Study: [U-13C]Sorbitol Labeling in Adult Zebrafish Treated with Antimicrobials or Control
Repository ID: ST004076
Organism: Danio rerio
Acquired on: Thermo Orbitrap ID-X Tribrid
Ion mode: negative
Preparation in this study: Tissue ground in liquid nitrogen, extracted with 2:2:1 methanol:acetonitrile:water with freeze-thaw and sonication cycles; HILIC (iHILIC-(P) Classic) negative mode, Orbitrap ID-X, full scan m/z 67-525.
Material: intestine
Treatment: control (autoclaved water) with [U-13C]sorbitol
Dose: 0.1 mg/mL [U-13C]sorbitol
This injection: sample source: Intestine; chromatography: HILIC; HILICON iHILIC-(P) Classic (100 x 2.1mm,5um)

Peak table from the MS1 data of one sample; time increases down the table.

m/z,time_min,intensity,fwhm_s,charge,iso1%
154.063,10.01,5.0e3,3,-,-
242.092,10.01,4.4e3,11,-,-
329.113,10.02,1.2e5,7,1,7
242.074,10.02,1.4e4,7,-,-
293.099,10.02,5.1e3,12,-,-
321.087,10.02,4.4e3,14,-,-
662.104,10.03,1.5e4,10,-,-
168.030,10.03,7.9e3,7,-,-
293.102,10.03,4.0e3,5,-,-
476.166,10.04,8.9e3,7,1,15
145.052,10.04,4.4e3,10,-,-
228.049,10.05,1.4e4,13,1,11
154.027,10.05,5.5e3,9,-,-
146.049,10.05,1.1e5,8,1,5
168.028,10.05,1.5e4,13,-,-
315.081,10.05,1.0e4,10,1,12
228.051,10.05,1.0e4,8,1,15
128.038,10.05,7.7e3,7,-,-
146.050,10.06,8.9e4,8,1,6
146.052,10.06,2.8e4,7,1,19
114.937,10.06,5.0e3,5,-,-
255.235,10.11,9.0e3,11,-,-
205.035,10.11,6.3e3,9,-,-
173.057,10.14,1.8e4,9,-,-
146.027,10.14,4.6e3,8,-,-
125.900,10.15,4.2e4,6,-,-
87.009,10.15,9.0e3,3,-,-
225.061,10.15,5.4e3,7,-,-
89.025,10.17,1.2e5,3,-,-
118.993,10.17,4.9e3,4,-,-
177.040,10.17,4.8e3,16,-,-
98.025,10.18,6.7e4,6,-,-
125.900,10.18,5.1e4,7,-,-
181.038,10.18,6.8e3,6,-,-
116.935,10.18,4.6e3,7,-,-
127.897,10.19,8.0e3,51,-,-
161.045,10.20,2.7e4,10,1,5
101.024,10.20,2.4e4,15,1,2
120.038,10.20,1.8e4,5,-,-
123.902,10.22,1.1e5,19,-,-
141.020,10.22,1.5e4,14,-,-
87.009,10.22,9.7e3,32,-,-
118.993,10.22,7.8e3,11,-,-
145.014,10.22,4.9e3,10,-,-
317.055,10.23,9.5e3,8,-,-
116.934,10.23,7.3e3,43,-,-
323.028,10.25,5.8e3,10,1,13
284.054,10.25,4.4e3,8,-,-
73.030,10.26,2.6e4,5,-,-
132.868,10.26,7.9e3,47,-,-
125.900,10.30,3.9e4,5,-,-
287.049,10.30,5.1e3,7,-,-
114.019,10.30,4.3e3,9,-,-
88.040,10.32,8.8e4,8,-,-
115.004,10.32,1.3e4,5,-,-
213.017,10.32,6.7e3,9,-,-
217.008,10.33,4.5e3,8,-,-
160.061,10.34,2.6e4,7,1,5
101.061,10.34,4.4e3,17,-,-
121.031,10.34,4.0e3,4,-,-
403.555,10.35,9.4e3,10,2,35
214.033,10.35,7.0e3,7,-,-
299.136,10.35,4.4e3,9,-,-
280.103,10.35,4.0e3,8,-,-
141.013,10.36,5.6e3,4,-,-
334.126,10.37,7.3e4,8,1,9
115.004,10.38,4.0e3,4,-,-
89.024,10.39,1.4e5,5,-,-
156.991,10.40,2.1e4,19,-,-
130.087,10.41,3.3e4,51,-,-
255.233,10.41,2.4e4,44,-,-
260.136,10.41,6.0e3,12,-,-
127.015,10.41,5.1e3,42,-,-
162.982,10.42,3.4e4,21,-,-
144.030,10.43,1.5e4,7,1,5
202.079,10.43,8.3e3,31,-,-
162.041,10.44,5.7e4,7,-,-
273.038,10.44,5.5e4,6,1,4
503.162,10.44,3.4e4,8,-,-
664.117,10.44,2.3e4,7,1,22
564.186,10.44,1.7e4,10,1,25
201.025,10.44,8.1e3,45,-,-
123.902,10.45,1.1e5,7,-,-
103.040,10.45,3.0e4,42,-,-
270.101,10.45,6.9e3,30,-,-
155.002,10.46,1.4e5,54,-,-
89.024,10.46,1.4e5,6,1,2
143.035,10.46,1.0e4,24,1,8
283.264,10.46,9.0e3,36,-,-
248.973,10.46,6.8e3,50,-,-
563.183,10.47,9.0e4,10,-,-
116.072,10.47,1.6e4,33,-,-
145.050,10.47,1.3e4,18,-,-
156.946,10.47,6.9e3,24,-,-
121.029,10.47,5.6e3,28,-,-
146.025,10.47,5.6e3,36,-,-
215.067,10.47,4.9e3,8,-,-
341.109,10.47,4.4e3,10,-,-
143.021,10.48,6.6e3,52,-,-
233.077,10.48,4.5e3,7,-,-
243.009,10.49,7.5e3,40,-,-
504.165,10.49,6.2e3,12,-,-
246.145,10.49,5.1e3,10,-,-
182.989,10.50,9.7e4,53,1,2
167.997,10.50,3.6e4,8,-,-
114.936,10.50,2.5e4,31,-,-
112.052,10.50,1.4e4,27,-,-
174.957,10.51,1.4e5,56,-,-
89.024,10.51,1.4e5,5,-,-
217.003,10.51,3.8e4,34,-,-
115.040,10.51,5.5e3,40,-,-
106.041,10.51,4.1e3,4,-,-
123.902,10.52,1.0e5,2,1,1
68.996,10.52,4.2e4,23,-,-
293.176,10.52,1.2e4,43,-,-
317.081,10.52,9.2e3,8,1,13
146.966,10.53,5.7e4,5,-,-
141.020,10.54,3.1e4,10,-,-
119.037,10.54,1.7e4,18,-,-
141.022,10.54,5.2e3,13,-,-
76.970,10.54,4.0e3,8,-,-
156.946,10.55,8.7e3,32,-,-
75.009,10.55,7.7e3,41,-,-
223.020,10.55,6.5e3,18,-,-
149.944,10.55,4.8e3,40,-,-
232.130,10.56,1.6e4,8,-,-
147.946,10.56,8.8e3,54,-,-
269.089,10.56,6.8e3,9,-,-
129.056,10.56,6.3e3,30,-,-
146.966,10.57,7.3e4,5,-,-
142.020,10.57,5.8e4,53,-,-
162.982,10.57,3.4e4,28,-,-
156.991,10.57,2.4e4,27,-,-
78.959,10.57,1.5e4,2,-,-
89.025,10.58,1.3e5,5,-,-
94.981,10.58,5.1e4,24,-,-
99.006,10.58,1.6e4,11,-,-
83.025,10.58,1.4e4,32,-,-
82.041,10.58,4.0e3,18,-,-
101.061,10.59,4.6e3,21,-,-
88.004,10.59,4.1e3,21,-,-
244.141,10.60,5.5e3,12,1,15
251.078,10.60,4.2e3,9,-,-
78.959,10.61,1.1e5,2,-,-
123.902,10.61,8.6e4,4,-,-
141.013,10.61,6.9e3,4,-,-
127.898,10.61,5.9e3,4,-,-
171.002,10.62,7.2e3,8,-,-
243.011,10.63,4.6e3,14,-,-
89.025,10.64,1.3e5,5,-,-
247.048,10.65,5.2e3,12,-,-
134.866,10.65,4.2e3,11,-,-
96.970,10.66,1.5e4,10,-,-
199.969,10.66,9.1e3,7,-,-
99.007,10.67,5.4e3,5,-,-
343.021,10.69,7.5e4,5,1,5
125.900,10.69,3.6e4,7,-,-
234.002,10.69,1.4e4,8,-,-
365.002,10.69,1.0e4,8,-,-
295.060,10.69,6.7e3,7,1,12
253.010,10.70,3.8e4,10,-,-
171.012,10.72,1.2e4,7,-,-
301.023,10.72,4.6e3,7,-,-
120.038,10.73,1.3e4,3,1,7
495.043,10.73,4.8e3,7,-,-
78.959,10.74,1.5e5,5,-,-
205.035,10.74,8.2e3,8,1,9
193.035,10.75,3.0e4,16,1,6
118.023,10.75,7.0e3,4,-,-
205.037,10.75,4.2e3,9,1,18
89.025,10.77,1.1e5,3,-,-
73.030,10.77,9.3e4,2,-,-
188.056,10.77,5.4e3,8,-,-
171.041,10.78,1.4e5,2,-,-
89.025,10.80,1.2e5,2,-,-
125.900,10.80,3.4e4,7,-,-
99.008,10.81,1.8e4,4,-,-
216.135,10.81,1.2e4,10,1,10
88.041,10.81,4.6e3,4,-,-
300.049,10.82,2.6e4,7,1,9
120.038,10.82,1.6e4,14,-,-
253.050,10.82,8.7e3,8,-,-
172.044,10.82,5.8e3,8,-,-
89.025,10.83,1.1e5,4,-,-
124.017,10.83,1.3e4,7,-,-
547.122,10.83,9.3e3,8,1,22
211.033,10.83,8.0e3,6,-,-
154.014,10.83,5.3e3,8,-,-
274.141,10.83,4.8e3,8,-,-
127.051,10.83,4.6e3,7,-,-
189.052,10.84,7.4e4,6,1,2
117.021,10.84,3.2e4,11,-,-
146.966,10.84,2.5e4,15,-,-
118.993,10.84,8.2e3,21,-,-
253.052,10.84,4.8e3,4,-,-
211.035,10.84,4.4e3,7,-,-
101.025,10.86,5.1e3,5,-,-
201.027,10.86,4.1e3,17,-,-
99.009,10.87,2.9e4,10,1,3
83.025,10.87,5.6e3,7,-,-
201.997,10.87,4.3e3,10,-,-
141.020,10.90,2.1e4,38,-,-
119.037,10.90,1.1e4,30,-,-
89.025,10.91,1.1e5,8,-,-
241.059,10.91,4.7e3,8,-,-
174.041,10.95,1.3e4,2,-,-
73.031,10.95,4.0e3,7,-,-
281.031,10.96,1.2e4,5,-,-
89.025,10.97,1.0e5,2,-,-
239.035,10.97,3.5e4,7,1,4
222.015,10.97,1.8e4,8,-,-
303.013,10.97,4.8e3,5,-,-
113.000,10.97,4.0e3,7,-,-
147.031,10.98,4.1e3,7,-,-
89.025,10.99,1.1e5,7,-,-
229.012,10.99,2.7e4,7,1,7
171.042,10.99,4.9e3,4,-,-
171.008,10.99,4.4e3,3,-,-
131.035,11.00,7.3e4,6,1,2
174.041,11.00,5.0e4,4,1,2
245.126,11.01,1.3e5,7,1,4
168.991,11.01,4.8e4,5,1,2
125.900,11.01,2.7e4,4,-,-
119.037,11.01,8.3e3,8,-,-
141.020,11.02,2.1e4,14,-,-
141.021,11.02,6.8e3,7,-,-
83.025,11.02,5.3e3,4,-,-
103.041,11.03,6.5e3,6,-,-
237.989,11.04,1.5e4,7,-,-
237.991,11.04,9.0e3,7,-,-
176.937,11.05,1.2e5,2,-,-
140.918,11.05,6.5e3,10,-,-
266.968,11.05,4.5e3,7,-,-
217.121,11.06,9.0e3,6,-,-
142.022,11.06,5.5e3,11,-,-
123.903,11.07,7.3e3,4,-,-
194.954,11.07,4.4e3,8,-,-
194.950,11.08,6.6e3,8,-,-
174.947,11.09,1.4e4,17,-,-
217.119,11.10,1.6e4,13,1,12
272.934,11.11,4.9e3,14,-,-
542.995,11.11,4.0e3,7,-,-
216.929,11.12,2.0e4,11,-,-
314.906,11.12,1.0e4,14,-,-
198.918,11.12,6.7e3,8,-,-
445.018,11.13,3.7e4,8,1,11
390.901,11.13,1.8e4,8,-,-
216.930,11.13,1.1e4,11,-,-
412.883,11.13,6.5e3,14,-,-
97.000,11.13,4.1e3,5,-,-
194.952,11.15,1.0e4,7,1,8
174.949,11.17,8.4e3,16,-,-
217.121,11.17,6.4e3,6,1,22
178.973,11.18,8.2e4,16,-,-
260.127,11.19,5.8e3,6,1,14
125.900,11.20,1.9e4,11,-,-
260.125,11.20,8.5e3,11,1,9
78.961,11.21,2.0e4,5,-,-
281.045,11.21,7.2e3,9,1,12
125.900,11.25,2.6e4,3,-,-
140.013,11.25,1.0e4,8,-,-
141.014,11.25,5.2e3,3,-,-
123.902,11.26,9.0e4,9,-,-
120.038,11.27,8.2e3,5,-,-
201.051,11.27,4.2e3,8,-,-
182.014,11.28,6.4e3,4,-,-
89.025,11.29,1.1e5,8,-,-
68.996,11.29,2.4e4,4,-,-
159.965,11.29,4.6e3,16,-,-
182.013,11.30,8.3e3,7,-,-
356.104,11.30,7.1e3,13,1,22
228.062,11.31,4.2e3,10,-,-
141.019,11.32,2.0e4,8,-,-
89.025,11.33,1.2e5,2,-,-
116.935,11.33,5.8e3,7,-,-
123.902,11.34,9.0e4,6,-,-
333.059,11.34,9.5e3,7,1,10
134.047,11.34,6.4e3,13,-,-
120.038,11.35,1.4e4,7,-,-
161.045,11.35,6.8e3,10,-,-
246.073,11.36,5.1e3,11,1,16
154.062,11.36,4.0e3,23,-,-
89.025,11.41,1.3e5,6,-,-
125.900,11.42,3.5e4,7,-,-
141.013,11.42,4.5e3,5,-,-
141.020,11.44,2.1e4,6,-,-
145.050,11.44,4.1e3,46,-,-
182.989,11.45,9.8e4,21,-,-
125.900,11.45,3.6e4,2,-,-
89.025,11.47,1.3e5,3,1,1
229.012,11.47,9.6e4,11,-,-
146.966,11.47,4.8e4,10,-,-
83.025,11.47,1.8e4,22,-,-
209.012,11.48,5.0e3,11,-,-
125.900,11.49,3.9e4,5,-,-
68.996,11.49,3.6e4,31,-,-
134.894,11.49,4.4e3,18,-,-
120.038,11.50,2.0e4,6,-,-
255.075,11.50,4.6e3,9,-,-
141.021,11.51,1.3e4,3,-,-
75.009,11.51,8.6e3,23,-,-
132.868,11.51,6.7e3,34,-,-
558.064,11.52,3.3e4,8,1,15
114.936,11.52,2.7e4,31,-,-
89.025,11.53,1.3e5,8,-,-
103.040,11.53,2.8e4,21,-,-
123.902,11.54,1.1e5,38,-,-
134.866,11.55,4.1e3,13,-,-
106.041,11.55,4.0e3,5,-,-
141.020,11.57,2.5e4,5,-,-
129.019,11.57,1.6e4,8,1,4
112.987,11.57,7.4e3,8,-,-
210.033,11.57,6.4e3,2,-,-
210.033,11.57,5.3e3,8,-,-
177.040,11.59,3.0e4,7,1,5
322.045,11.59,1.9e4,10,1,9
89.025,11.60,1.3e5,2,-,-
232.010,11.61,4.4e4,7,1,3
221.060,11.61,2.0e4,10,-,-
120.981,11.61,1.1e4,6,-,-
157.124,11.61,5.2e3,3,-,-
192.018,11.62,7.6e4,6,1,2
421.065,11.64,8.9e3,7,1,10
211.032,11.65,1.4e4,8,1,14
210.023,11.65,5.8e3,4,-,-
127.015,11.67,5.5e3,51,-,-
67.342,11.68,1.1e4,4,-,-
111.020,11.68,6.0e3,7,-,-
362.050,11.68,4.2e3,8,-,-
113.000,11.68,4.1e3,8,-,-
210.035,11.68,4.0e3,4,-,-
115.040,11.69,5.7e3,49,-,-
120.038,11.70,2.1e4,3,-,-
67.342,11.70,1.7e4,8,-,-
303.035,11.71,8.7e4,5,1,10
628.056,11.71,2.8e4,8,1,20
202.079,11.71,8.3e3,45,-,-
180.030,11.71,6.3e3,41,-,-
445.053,11.72,2.6e4,7,1,13
255.233,11.72,2.5e4,46,1,15
67.343,11.72,2.4e4,6,-,-
143.035,11.73,7.4e3,39,-,-
230.125,11.73,6.5e3,10,1,12
111.020,11.73,5.3e3,12,-,-
306.076,11.73,4.2e3,48,-,-
293.176,11.74,1.3e4,38,-,-
283.264,11.75,8.9e3,46,1,23
78.959,11.76,1.1e5,11,-,-
203.104,11.76,7.6e4,7,1,4
241.012,11.76,1.4e4,7,1,8
248.973,11.76,6.5e3,53,-,-
270.101,11.76,5.8e3,46,1,12
111.020,11.76,4.0e3,2,-,-
89.025,11.78,1.2e5,4,-,-
94.981,11.78,4.4e4,5,-,-
274.140,11.78,5.0e3,10,-,-
182.989,11.79,9.7e4,21,-,-
121.031,11.79,4.9e3,5,-,-
180.031,11.79,4.2e3,5,-,-
101.025,11.80,1.5e5,5,1,1
85.030,11.81,5.4e3,3,-,-
101.024,11.83,1.5e5,2,1,1
89.024,11.84,1.3e5,5,-,-
125.900,11.84,3.6e4,4,-,-
129.019,11.84,6.7e3,10,-,-
85.029,11.84,6.0e3,8,-,-
101.061,11.86,5.3e3,48,-,-
145.018,11.86,4.5e3,7,-,-
141.020,11.87,2.8e4,6,-,-
202.119,11.87,1.0e4,12,-,-
145.017,11.87,7.5e3,6,-,-
96.971,11.87,4.8e3,14,-,-
156.991,11.89,2.5e4,33,-,-
201.025,11.89,7.8e3,46,-,-
73.029,11.90,3.2e4,48,-,-
155.002,11.91,1.2e5,52,-,-
125.900,11.91,4.7e4,8,-,-
162.982,11.91,3.5e4,42,-,-
163.025,11.92,7.4e4,2,-,-
217.003,11.92,3.3e4,44,1,6
448.004,11.92,1.2e4,8,1,10
88.040,11.93,1.2e4,18,-,-
141.013,11.93,5.3e3,4,-,-
89.024,11.94,1.3e5,7,-,-
116.072,11.94,1.5e4,45,-,-
88.004,11.95,4.0e3,37,-,-
89.025,11.97,1.3e5,5,-,-
182.989,11.97,1.0e5,9,-,-
68.996,11.97,3.5e4,17,-,-
99.006,11.97,3.1e4,19,-,-
103.040,11.98,2.9e4,28,1,2
112.052,11.98,1.3e4,52,-,-
288.131,11.98,1.2e4,10,1,12
125.900,11.99,3.2e4,5,1,2
146.966,12.00,5.3e4,7,-,-
114.936,12.00,2.9e4,18,-,-
120.039,12.00,1.9e4,2,1,15
141.020,12.01,2.0e4,17,-,-
128.035,12.01,8.4e3,46,-,-
94.981,12.02,5.2e4,19,-,-
